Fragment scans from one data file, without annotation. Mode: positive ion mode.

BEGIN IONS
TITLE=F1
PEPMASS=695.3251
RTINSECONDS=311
695.326 100
467.184 21
412.105 20
61.029 19
81.034 18
91.970 14
END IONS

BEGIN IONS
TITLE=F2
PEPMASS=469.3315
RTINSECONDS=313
469.332 100
END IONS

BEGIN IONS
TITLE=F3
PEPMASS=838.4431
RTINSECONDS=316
838.443 100
END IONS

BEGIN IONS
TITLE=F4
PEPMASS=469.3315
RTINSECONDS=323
469.331 100
END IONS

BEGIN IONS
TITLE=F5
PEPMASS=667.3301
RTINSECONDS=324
667.330 100
END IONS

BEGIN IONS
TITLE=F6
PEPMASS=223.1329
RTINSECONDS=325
223.133 100
END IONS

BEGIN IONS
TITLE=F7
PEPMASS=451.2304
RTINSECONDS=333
451.230 100
END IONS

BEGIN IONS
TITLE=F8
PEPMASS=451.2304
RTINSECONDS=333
451.230 100
395.167 5
201.255 2
87.050 2
141.869 2
358.350 2
183.064 2
111.067 2
END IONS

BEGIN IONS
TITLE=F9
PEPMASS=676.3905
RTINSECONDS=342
676.391 100
END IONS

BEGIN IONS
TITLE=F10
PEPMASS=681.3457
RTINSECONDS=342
681.346 100
END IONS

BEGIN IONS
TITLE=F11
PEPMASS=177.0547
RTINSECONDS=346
177.055 100
END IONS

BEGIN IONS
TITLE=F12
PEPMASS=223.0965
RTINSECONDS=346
223.096 100
END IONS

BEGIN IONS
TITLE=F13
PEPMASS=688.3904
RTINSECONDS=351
688.390 100
END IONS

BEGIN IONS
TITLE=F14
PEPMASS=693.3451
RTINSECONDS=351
693.345 100
END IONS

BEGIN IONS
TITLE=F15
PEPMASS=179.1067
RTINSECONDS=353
179.107 100
END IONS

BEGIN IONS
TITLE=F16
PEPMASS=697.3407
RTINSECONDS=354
697.340 100
693.344 13
694.343 6
END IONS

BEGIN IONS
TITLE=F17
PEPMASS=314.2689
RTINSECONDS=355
314.269 100
END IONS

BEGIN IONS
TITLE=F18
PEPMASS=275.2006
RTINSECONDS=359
275.201 100
END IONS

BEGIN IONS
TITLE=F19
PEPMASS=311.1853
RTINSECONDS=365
311.185 100
END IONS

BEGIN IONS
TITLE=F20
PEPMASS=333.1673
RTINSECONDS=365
333.167 100
END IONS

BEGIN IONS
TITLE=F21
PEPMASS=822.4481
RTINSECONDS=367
822.448 100
END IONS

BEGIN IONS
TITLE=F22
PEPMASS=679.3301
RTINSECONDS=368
679.330 100
END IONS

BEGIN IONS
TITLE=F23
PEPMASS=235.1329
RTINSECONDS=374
235.133 100
END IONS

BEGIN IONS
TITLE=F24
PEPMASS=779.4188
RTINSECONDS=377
779.419 100
END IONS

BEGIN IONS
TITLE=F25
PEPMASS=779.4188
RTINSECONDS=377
779.418 100
74.082 42
625.827 41
353.855 37
281.137 34
480.555 33
END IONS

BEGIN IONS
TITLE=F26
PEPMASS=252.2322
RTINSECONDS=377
252.232 100
END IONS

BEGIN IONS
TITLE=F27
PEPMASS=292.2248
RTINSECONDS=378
292.225 100
END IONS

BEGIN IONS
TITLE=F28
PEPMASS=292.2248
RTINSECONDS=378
292.225 100
96.836 5
77.305 3
63.155 3
101.122 2
END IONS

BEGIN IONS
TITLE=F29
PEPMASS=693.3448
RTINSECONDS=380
693.346 100
END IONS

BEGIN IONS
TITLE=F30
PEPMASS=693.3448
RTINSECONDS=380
693.343 100
481.205 16
81.070 15
410.290 15
176.849 14
61.029 13
95.891 12
369.234 11
END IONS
